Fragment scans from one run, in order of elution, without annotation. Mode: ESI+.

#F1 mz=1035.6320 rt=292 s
-----
508.3089 | 100
324.1769 | 49
437.2683 | 46
607.3816 | 43
937.5142 | 36
938.5190 | 23
608.3834 | 22
720.4685 | 22
509.3115 | 20
522.3238 | 19
-----

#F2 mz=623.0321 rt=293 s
-----
623.0322 | 100
540.0022 | 90
477.9841 | 35
558.0146 | 32
393.9599 | 18
475.9846 | 18
455.9805 | 16
415.9636 | 13
413.9678 | 12
541.0067 | 10
-----

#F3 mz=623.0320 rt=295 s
-----
623.0323 | 100
540.0030 | 91
477.9847 | 33
558.0128 | 27
475.9881 | 18
393.9602 | 15
415.9629 | 13
455.9830 | 13
541.0070 | 11
413.9672 | 10
-----

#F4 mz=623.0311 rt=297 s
-----
623.0327 | 100
540.0033 | 90
477.9831 | 36
558.0134 | 35
475.9872 | 20
455.9792 | 16
415.9637 | 14
393.9618 | 14
413.9684 | 13
541.0038 | 9
-----

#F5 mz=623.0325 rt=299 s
-----
623.0310 | 100
540.0028 | 80
477.9829 | 27
558.0128 | 24
393.9608 | 15
413.9667 | 14
475.9869 | 13
455.9799 | 12
415.9626 | 11
541.0048 | 9
-----

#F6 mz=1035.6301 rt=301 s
-----
508.3100 | 100
937.5185 | 48
437.2730 | 47
324.1762 | 46
607.3826 | 39
509.3130 | 29
451.2862 | 25
720.4709 | 24
473.2690 | 23
556.3063 | 20
-----

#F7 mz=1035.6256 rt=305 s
-----
508.3121 | 100
437.2688 | 52
937.5160 | 51
607.3793 | 48
324.1772 | 35
621.3975 | 32
522.3268 | 28
253.1356 | 24
938.5322 | 23
556.3110 | 23
-----

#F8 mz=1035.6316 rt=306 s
-----
508.3076 | 100
324.1785 | 65
437.2712 | 59
937.5160 | 58
607.3809 | 48
720.4645 | 32
509.3087 | 30
608.3912 | 29
522.3232 | 26
451.2853 | 24
-----

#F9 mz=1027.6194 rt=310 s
-----
508.3089 | 100
937.5173 | 73
607.3801 | 70
324.1768 | 65
437.2677 | 58
720.4692 | 37
608.3839 | 34
938.5190 | 28
1003.6332 | 27
509.3061 | 22
-----

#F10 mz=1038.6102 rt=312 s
-----
508.3095 | 100
1038.6112 | 65
437.2647 | 59
607.3794 | 55
937.5186 | 42
253.1323 | 29
324.1746 | 26
509.3120 | 26
608.3832 | 26
556.3036 | 23
-----

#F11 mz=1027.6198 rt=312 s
-----
508.3098 | 100
437.2664 | 53
607.3836 | 52
937.5199 | 50
324.1761 | 44
509.3102 | 32
938.5162 | 30
720.4725 | 29
253.1348 | 19
868.4942 | 19
-----

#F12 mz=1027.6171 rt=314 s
-----
508.3099 | 100
607.3819 | 62
937.5181 | 55
437.2657 | 46
324.1775 | 44
509.3146 | 29
720.4717 | 26
938.5250 | 26
253.1359 | 24
1003.6328 | 22
-----

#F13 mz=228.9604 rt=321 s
-----
88.0290 | 100
86.0490 | 70
116.0648 | 66
102.0481 | 62
124.0520 | 44
64.9233 | 41
158.1177 | 41
-----

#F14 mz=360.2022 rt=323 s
-----
360.2031 | 100
104.9907 | 9
304.1377 | 7
107.9264 | 6
279.1327 | 6
130.9754 | 6
84.0347 | 6
163.0447 | 5
-----

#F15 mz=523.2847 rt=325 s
-----
523.2851 | 100
520.2612 | 36
521.2631 | 9
467.2240 | 7
519.2712 | 2
279.0427 | 2
217.0930 | 2
104.9494 | 2
235.0997 | 2
468.2204 | 2
-----

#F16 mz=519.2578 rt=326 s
-----
519.2575 | 100
297.0770 | 4
517.3619 | 4
104.9482 | 2
279.0677 | 2
186.9666 | 2
269.0790 | 2
183.0357 | 2
123.0791 | 2
353.1470 | 2
-----

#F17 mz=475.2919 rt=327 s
-----
363.1609 | 100
307.0927 | 96
251.0265 | 90
364.1609 | 24
473.3402 | 21
252.0283 | 12
308.0971 | 12
419.2265 | 6
147.0827 | 4
365.1698 | 4
-----

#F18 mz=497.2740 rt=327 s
-----
497.2747 | 100
441.2095 | 40
186.9635 | 10
104.9493 | 10
177.0360 | 4
133.0269 | 4
309.1086 | 4
97.0194 | 4
132.9496 | 3
297.0798 | 3
-----

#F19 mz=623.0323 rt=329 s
-----
623.0317 | 100
540.0027 | 85
477.9837 | 31
558.0156 | 22
475.9866 | 20
393.9612 | 13
455.9818 | 11
415.9638 | 10
413.9685 | 9
541.0042 | 8
-----

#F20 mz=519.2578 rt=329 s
-----
519.2573 | 100
517.3671 | 13
186.9658 | 2
307.0956 | 2
363.1648 | 2
104.9506 | 1
297.0795 | 1
517.2322 | 1
444.3722 | 1
209.0547 | 1
-----

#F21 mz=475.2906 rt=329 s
-----
307.0934 | 100
251.0249 | 93
363.1595 | 84
473.3390 | 43
364.1653 | 25
308.0963 | 16
252.0269 | 12
419.2251 | 6
253.0358 | 4
365.1644 | 3
-----

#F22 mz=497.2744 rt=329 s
-----
497.2743 | 100
441.2098 | 19
442.2178 | 6
239.1002 | 5
186.9669 | 4
104.9509 | 4
225.0549 | 4
181.0189 | 3
163.0416 | 3
235.1095 | 3
-----

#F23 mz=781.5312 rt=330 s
-----
781.5359 | 100
228.9607 | 15
519.2536 | 11
128.9178 | 7
465.2464 | 6
779.5044 | 5
693.4825 | 5
-----

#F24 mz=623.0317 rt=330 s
-----
623.0312 | 100
540.0022 | 79
477.9825 | 28
558.0128 | 25
475.9869 | 16
455.9821 | 14
393.9595 | 13
415.9615 | 10
413.9678 | 8
541.0065 | 8
-----

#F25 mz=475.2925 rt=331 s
-----
307.0942 | 100
363.1601 | 92
251.0254 | 78
364.1626 | 19
308.0964 | 15
252.0304 | 10
473.3381 | 8
419.2299 | 6
365.1686 | 2
309.0954 | 2
-----

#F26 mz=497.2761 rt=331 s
-----
497.2751 | 100
441.2114 | 22
442.2150 | 7
128.9146 | 3
443.2187 | 3
186.9658 | 2
337.0941 | 2
209.0574 | 2
235.0347 | 2
179.0379 | 1
-----

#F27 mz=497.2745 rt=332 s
-----
497.2737 | 100
441.2085 | 25
442.2151 | 9
235.0261 | 2
365.1698 | 1
309.1123 | 1
443.2153 | 1
385.1433 | 1
209.0508 | 1
308.0927 | 1
-----

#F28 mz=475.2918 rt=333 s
-----
307.0934 | 100
363.1606 | 92
251.0257 | 87
364.1636 | 23
308.0969 | 18
252.0276 | 12
419.2279 | 8
473.3387 | 5
147.0824 | 3
365.1683 | 2
-----

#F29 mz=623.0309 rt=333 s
-----
623.0311 | 100
540.0030 | 95
558.0151 | 31
477.9835 | 27
475.9905 | 19
393.9622 | 14
455.9829 | 12
415.9644 | 11
413.9694 | 11
541.0058 | 10
-----

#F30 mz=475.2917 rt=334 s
-----
307.0933 | 100
251.0254 | 97
363.1600 | 82
364.1640 | 23
308.0970 | 19
252.0285 | 14
473.3390 | 8
419.2247 | 5
147.0812 | 3
174.9859 | 3
-----

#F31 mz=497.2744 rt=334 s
-----
497.2753 | 100
441.2092 | 27
442.2163 | 5
309.1035 | 4
385.1392 | 3
186.9676 | 2
176.0362 | 2
307.0933 | 2
364.1579 | 2
386.1504 | 1
-----

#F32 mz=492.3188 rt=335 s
-----
363.1604 | 100
307.0927 | 55
251.0242 | 38
364.1633 | 23
419.2258 | 14
186.9681 | 10
308.0982 | 10
420.2231 | 8
104.9493 | 8
489.3540 | 6
-----

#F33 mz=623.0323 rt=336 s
-----
623.0319 | 100
540.0014 | 84
477.9846 | 32
558.0136 | 31
475.9865 | 20
455.9812 | 17
393.9608 | 17
541.0045 | 12
413.9704 | 10
415.9630 | 10
-----

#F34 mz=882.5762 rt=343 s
-----
549.4850 | 100
550.4901 | 46
162.0441 | 40
519.2601 | 8
313.2565 | 7
551.4914 | 7
163.0465 | 7
311.2415 | 6
312.2428 | 4
239.2105 | 3
-----

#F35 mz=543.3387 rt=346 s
-----
407.2312 | 100
543.3367 | 51
408.2343 | 27
541.3176 | 8
228.9609 | 5
232.1054 | 3
279.1392 | 3
487.2747 | 3
151.0378 | 2
409.2320 | 2
-----

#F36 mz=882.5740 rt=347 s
-----
549.4845 | 100
162.0436 | 36
550.4903 | 34
313.2588 | 9
551.4904 | 6
163.0493 | 6
311.2410 | 6
519.2414 | 4
543.3407 | 4
882.5798 | 3
-----

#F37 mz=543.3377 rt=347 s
-----
407.2316 | 100
543.3388 | 73
408.2354 | 31
476.2932 | 5
487.2696 | 4
409.2402 | 4
228.9625 | 3
279.1377 | 3
232.1087 | 3
541.3208 | 3
-----

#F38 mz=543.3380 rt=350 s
-----
407.2314 | 100
543.3374 | 45
408.2350 | 27
476.2897 | 5
487.2745 | 4
409.2385 | 3
232.1086 | 3
322.1690 | 3
228.9606 | 3
541.3214 | 2
-----

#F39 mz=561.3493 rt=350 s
-----
561.3484 | 100
476.2927 | 27
505.2837 | 8
389.2298 | 8
519.2581 | 8
477.2948 | 7
228.9578 | 5
559.5133 | 4
186.9674 | 3
418.2109 | 3
-----

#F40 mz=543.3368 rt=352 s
-----
407.2307 | 100
543.3372 | 50
408.2357 | 26
228.9620 | 9
184.8579 | 5
409.2458 | 4
128.9179 | 4
322.1754 | 4
487.2737 | 4
232.1111 | 3
-----

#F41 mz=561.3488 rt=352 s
-----
561.3488 | 100
476.2923 | 13
389.2318 | 8
505.2848 | 8
128.9157 | 7
477.3014 | 7
559.5155 | 6
519.2457 | 6
228.9609 | 6
148.9834 | 3
-----

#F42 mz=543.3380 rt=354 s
-----
407.2311 | 100
543.3374 | 36
408.2352 | 20
228.9594 | 11
396.2456 | 11
322.1684 | 8
321.1663 | 8
162.0201 | 7
279.1431 | 5
409.2405 | 4
-----

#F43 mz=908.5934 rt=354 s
-----
575.5016 | 100
162.0437 | 52
576.5028 | 47
356.0574 | 21
339.2714 | 12
311.2410 | 9
577.5103 | 9
908.5940 | 6
194.9745 | 5
905.5688 | 5
-----

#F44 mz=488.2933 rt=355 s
-----
488.2934 | 100
407.2320 | 11
432.2281 | 8
433.2327 | 3
186.9682 | 2
358.1523 | 1
408.2388 | 1
175.0067 | 1
162.0192 | 1
184.8596 | 1
-----

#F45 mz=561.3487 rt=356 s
-----
561.3483 | 100
559.5205 | 30
519.2679 | 17
184.8593 | 17
228.9622 | 16
407.2253 | 12
559.3893 | 11
282.2650 | 10
408.2529 | 10
558.3521 | 10
-----

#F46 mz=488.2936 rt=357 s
-----
488.2928 | 100
407.2303 | 10
432.2270 | 6
408.2345 | 3
433.2328 | 3
184.8608 | 3
264.1044 | 2
434.2414 | 2
186.9657 | 2
363.1607 | 2
-----

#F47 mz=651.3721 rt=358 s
-----
651.3731 | 100
337.0912 | 7
595.3080 | 6
488.2909 | 5
407.2287 | 5
338.0941 | 4
228.9620 | 3
267.1039 | 3
377.3021 | 2
490.3068 | 2
-----

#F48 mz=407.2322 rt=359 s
-----
407.2317 | 100
104.9504 | 20
184.8583 | 9
160.9840 | 7
162.0170 | 7
186.9673 | 6
175.0012 | 6
163.0017 | 6
80.8984 | 5
244.9296 | 4
-----

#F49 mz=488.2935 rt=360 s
-----
488.2920 | 100
407.2303 | 11
104.9501 | 10
184.8573 | 8
432.2294 | 8
186.9663 | 7
363.1607 | 2
175.0028 | 2
351.1671 | 2
254.9642 | 2
-----

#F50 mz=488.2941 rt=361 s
-----
488.2930 | 100
186.9647 | 14
184.8601 | 12
104.9493 | 11
432.2311 | 7
162.0157 | 6
433.2279 | 5
363.1633 | 5
123.0005 | 5
266.8683 | 4
-----

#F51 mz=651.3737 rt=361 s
-----
651.3728 | 100
337.0900 | 7
595.3046 | 4
338.0930 | 3
596.3160 | 3
623.3734 | 2
488.2982 | 2
377.3196 | 2
186.9699 | 2
279.1474 | 2
-----

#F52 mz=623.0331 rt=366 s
-----
623.0305 | 100
540.0020 | 74
477.9840 | 27
558.0142 | 25
475.9893 | 17
413.9689 | 13
393.9582 | 12
541.0073 | 11
455.9808 | 10
228.9604 | 8
-----

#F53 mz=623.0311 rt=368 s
-----
623.0327 | 100
540.0031 | 92
558.0154 | 35
477.9844 | 34
475.9876 | 22
393.9599 | 17
413.9661 | 15
455.9807 | 13
541.0027 | 9
415.9659 | 9
-----

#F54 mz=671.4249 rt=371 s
-----
671.4265 | 100
360.2034 | 39
407.2307 | 36
408.2342 | 8
361.2057 | 7
279.1369 | 6
669.4098 | 5
615.3647 | 3
604.3806 | 2
535.4672 | 2
-----

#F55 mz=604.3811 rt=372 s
-----
604.3813 | 100
602.3660 | 14
548.3155 | 6
519.2546 | 5
549.3182 | 3
520.2609 | 2
546.2948 | 2
184.8575 | 1
474.2407 | 1
279.1379 | 1
-----

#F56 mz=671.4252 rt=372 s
-----
671.4254 | 100
407.2306 | 39
360.2020 | 38
408.2328 | 10
361.2059 | 9
615.3633 | 3
669.4132 | 3
279.1404 | 2
604.3818 | 2
590.3680 | 2
-----

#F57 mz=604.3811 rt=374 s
-----
604.3818 | 100
602.3658 | 17
548.3160 | 7
549.3209 | 2
546.2979 | 2
519.2558 | 2
474.2373 | 1
550.3240 | 1
520.2605 | 1
521.3058 | 1
-----

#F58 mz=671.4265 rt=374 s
-----
671.4255 | 100
407.2302 | 63
360.2028 | 59
361.2048 | 18
408.2336 | 14
604.3802 | 10
605.3832 | 4
450.2642 | 2
602.3677 | 2
151.0364 | 2
-----

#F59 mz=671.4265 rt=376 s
-----
671.4272 | 100
407.2314 | 56
360.2036 | 56
408.2356 | 19
361.2073 | 15
604.3846 | 9
184.8601 | 4
449.2567 | 4
450.2643 | 4
602.3643 | 3
-----

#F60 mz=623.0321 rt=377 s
-----
623.0309 | 100
540.0036 | 79
621.3612 | 28
477.9852 | 23
558.0164 | 23
475.9887 | 16
393.9612 | 15
455.9819 | 13
413.9690 | 12
415.9662 | 10
-----

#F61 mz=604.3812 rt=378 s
-----
604.3814 | 100
602.3647 | 47
548.3141 | 7
546.3011 | 5
519.2566 | 4
549.3206 | 4
520.2625 | 2
535.3231 | 2
279.1344 | 2
547.2953 | 2
-----

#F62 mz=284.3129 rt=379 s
-----
284.3138 | 100
102.0470 | 2
100.0316 | 2
98.0512 | 1
60.0266 | 1
202.9995 | 1
88.0272 | 1
69.0187 | 1
104.9495 | 1
-----

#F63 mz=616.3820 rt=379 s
-----
616.3825 | 100
535.3212 | 13
560.3173 | 7
536.3259 | 3
561.3209 | 3
562.3335 | 1
537.3291 | 1
486.2416 | 1
504.2492 | 1
-----

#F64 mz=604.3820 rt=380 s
-----
604.3817 | 100
602.3652 | 68
535.3219 | 15
546.3024 | 11
519.2582 | 10
548.3134 | 8
520.2596 | 4
536.3270 | 3
346.7773 | 2
184.8643 | 2
-----

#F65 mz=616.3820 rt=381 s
-----
616.3821 | 100
535.3225 | 12
560.3170 | 10
536.3239 | 4
561.3195 | 3
562.3329 | 3
184.8589 | 1
486.2415 | 1
504.2484 | 1
336.1258 | 1
-----

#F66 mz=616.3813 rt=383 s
-----
616.3827 | 100
535.3202 | 10
560.3166 | 8
536.3260 | 3
562.3293 | 3
561.3195 | 3
539.9998 | 2
184.8590 | 2
486.2398 | 1
504.2588 | 1
-----

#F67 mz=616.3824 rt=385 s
-----
616.3814 | 100
535.3202 | 18
560.3170 | 9
561.3181 | 4
536.3217 | 3
184.8573 | 3
562.3350 | 3
540.0028 | 1
228.9601 | 1
346.7783 | 1
-----

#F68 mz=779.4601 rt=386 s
-----
779.4601 | 100
723.3876 | 4
777.4907 | 4
184.8583 | 4
616.3886 | 4
535.3249 | 3
279.1371 | 2
777.5382 | 2
346.7838 | 2
776.4398 | 2
-----

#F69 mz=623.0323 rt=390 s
-----
540.0037 | 100
623.0332 | 96
477.9823 | 49
558.0137 | 33
393.9612 | 25
475.9887 | 24
455.9788 | 15
413.9703 | 14
415.9655 | 12
184.8602 | 11
-----

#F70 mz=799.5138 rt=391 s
-----
799.5140 | 100
407.2317 | 20
488.2938 | 16
663.4099 | 16
279.1380 | 16
734.4775 | 6
408.2357 | 5
664.4090 | 5
489.3004 | 4
151.0373 | 3
-----

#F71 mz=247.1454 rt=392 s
-----
124.0473 | 100
184.8589 | 27
148.0515 | 17
125.0521 | 8
107.0186 | 8
83.0132 | 7
107.9224 | 6
-----

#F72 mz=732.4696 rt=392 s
-----
732.4693 | 100
730.4534 | 27
676.4037 | 4
677.4052 | 2
674.3865 | 1
163.9767 | 1
279.1361 | 1
649.3981 | 1
413.1993 | 1
301.1919 | 1
-----

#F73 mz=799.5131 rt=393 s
-----
799.5138 | 100
407.2317 | 27
488.2937 | 21
663.4086 | 13
279.1392 | 10
408.2353 | 6
489.2953 | 6
664.4129 | 5
360.2047 | 3
734.4772 | 3
-----

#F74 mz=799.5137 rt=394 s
-----
799.5128 | 100
407.2309 | 30
488.2937 | 26
663.4094 | 12
732.4702 | 9
408.2357 | 7
489.2955 | 6
279.1392 | 5
664.4088 | 4
734.4736 | 3
-----

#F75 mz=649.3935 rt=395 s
-----
649.3934 | 100
595.3425 | 8
279.1378 | 8
593.3306 | 7
594.3383 | 2
596.3416 | 2
249.0556 | 2
277.1251 | 2
203.0420 | 2
280.1391 | 2
-----

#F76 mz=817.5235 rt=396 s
-----
817.5231 | 100
732.4688 | 15
734.4741 | 7
733.4731 | 7
761.4644 | 3
735.4792 | 2
814.5289 | 2
760.4924 | 1
651.4111 | 1
762.4589 | 1
-----

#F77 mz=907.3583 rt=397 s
-----
907.3563 | 100
407.2307 | 3
488.2991 | 2
886.3751 | 2
887.3841 | 2
732.4622 | 1
663.4068 | 1
119.0458 | 1
744.4752 | 1
734.4783 | 1
-----

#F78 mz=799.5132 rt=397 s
-----
799.5142 | 100
407.2317 | 40
488.2927 | 28
734.4753 | 17
663.4068 | 12
732.4702 | 9
489.2947 | 9
408.2328 | 7
279.1392 | 5
730.4490 | 5
-----

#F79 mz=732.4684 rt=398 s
-----
732.4688 | 100
730.4531 | 48
676.4003 | 5
674.3889 | 3
677.4083 | 2
279.1378 | 1
675.3929 | 1
651.4094 | 1
-----

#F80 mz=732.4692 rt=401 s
-----
732.4680 | 100
730.4521 | 81
663.4082 | 18
664.4140 | 6
478.2269 | 5
413.1955 | 5
676.4023 | 4
167.9480 | 4
674.3926 | 3
185.9608 | 3
-----

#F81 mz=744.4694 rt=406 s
-----
744.4694 | 100
663.4088 | 58
664.4114 | 19
688.4078 | 6
665.4134 | 5
194.9742 | 2
741.5222 | 2
607.3408 | 2
689.4058 | 2
690.4119 | 2
-----

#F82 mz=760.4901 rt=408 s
-----
760.4890 | 100
758.4836 | 50
167.9482 | 7
478.2241 | 6
413.1947 | 6
185.9612 | 4
327.2127 | 3
441.2289 | 3
717.4537 | 2
506.2549 | 2
-----

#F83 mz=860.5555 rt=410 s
-----
860.5550 | 100
858.5381 | 23
804.4951 | 2
285.8979 | 1
842.4090 | 1
805.4930 | 1
802.4702 | 1
167.9466 | 1
817.3741 | 1
-----

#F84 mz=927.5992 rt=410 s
-----
927.5992 | 100
407.2314 | 12
616.3827 | 10
279.1385 | 8
219.0980 | 5
617.3845 | 4
663.4105 | 4
298.1214 | 4
760.4883 | 3
379.1836 | 3
-----

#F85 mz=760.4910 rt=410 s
-----
760.4897 | 100
758.4850 | 22
478.2257 | 6
167.9472 | 6
413.1985 | 6
185.9599 | 5
327.2119 | 4
441.2320 | 3
299.1799 | 2
506.2580 | 2
-----

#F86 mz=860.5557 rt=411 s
-----
860.5558 | 100
858.5408 | 27
804.4918 | 2
805.4977 | 1
802.4767 | 1
-----

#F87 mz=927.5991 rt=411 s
-----
927.5987 | 100
407.2321 | 16
616.3806 | 12
279.1397 | 5
663.4082 | 5
617.3858 | 4
408.2356 | 4
760.4886 | 4
219.0984 | 3
298.1212 | 3
-----

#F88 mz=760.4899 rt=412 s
-----
760.4897 | 100
758.4843 | 8
167.9478 | 7
185.9608 | 7
478.2225 | 7
327.2131 | 5
413.1960 | 4
441.2278 | 3
299.1794 | 3
717.4491 | 3
-----

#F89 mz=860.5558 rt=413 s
-----
860.5553 | 100
858.5396 | 23
804.4898 | 2
805.4934 | 1
802.4775 | 1
-----

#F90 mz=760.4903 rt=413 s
-----
760.4895 | 100
413.1980 | 6
185.9608 | 5
167.9475 | 5
478.2267 | 5
441.2309 | 4
327.2122 | 3
506.2584 | 3
299.1777 | 3
758.4894 | 3
-----

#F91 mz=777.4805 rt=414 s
-----
777.4805 | 100
721.4136 | 4
723.4330 | 4
279.1371 | 1
722.4228 | 1
724.4396 | 1
321.0806 | 1
774.5056 | 1
433.2153 | 1
-----

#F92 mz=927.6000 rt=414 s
-----
927.5971 | 100
407.2314 | 18
760.4884 | 16
616.3803 | 13
860.5570 | 12
279.1396 | 10
663.4080 | 9
761.4890 | 7
861.5580 | 5
219.1004 | 5
-----

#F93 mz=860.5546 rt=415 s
-----
860.5551 | 100
858.5395 | 45
804.4902 | 2
802.4739 | 1
779.4941 | 1
-----

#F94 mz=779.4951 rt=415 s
-----
779.4954 | 100
777.4805 | 78
721.4167 | 4
723.4296 | 3
-----

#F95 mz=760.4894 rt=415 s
-----
760.4904 | 100
185.9615 | 7
167.9474 | 6
413.1978 | 6
478.2213 | 6
327.2117 | 5
441.2331 | 4
506.2625 | 2
299.1809 | 2
717.4478 | 2
-----

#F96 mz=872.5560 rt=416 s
-----
872.5556 | 100
734.4736 | 9
735.4782 | 3
791.4952 | 3
792.4974 | 2
816.4919 | 2
817.5013 | 1
760.4920 | 1
818.4995 | 1
-----

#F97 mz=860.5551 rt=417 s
-----
860.5552 | 100
858.5397 | 34
804.4933 | 2
779.4973 | 2
777.4791 | 1
802.4743 | 1
780.4990 | 1
791.4961 | 1
805.4920 | 1
285.8965 | 1
-----

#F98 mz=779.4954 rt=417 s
-----
779.4951 | 100
777.4800 | 77
721.4178 | 4
723.4303 | 3
-----

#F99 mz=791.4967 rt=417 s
-----
791.4964 | 100
735.4334 | 3
734.4729 | 1
736.4347 | 1
-----

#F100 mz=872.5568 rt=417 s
-----
872.5558 | 100
791.4960 | 7
734.4742 | 4
792.4999 | 4
816.4928 | 2
735.4744 | 2
817.4964 | 1
793.5034 | 1
818.5079 | 1
736.4801 | 1
-----

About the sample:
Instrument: impact HD
Extract: methanol
Run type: medium control
Setting: growth temperature 30 C
Medium: DSMZ medium 1
Study: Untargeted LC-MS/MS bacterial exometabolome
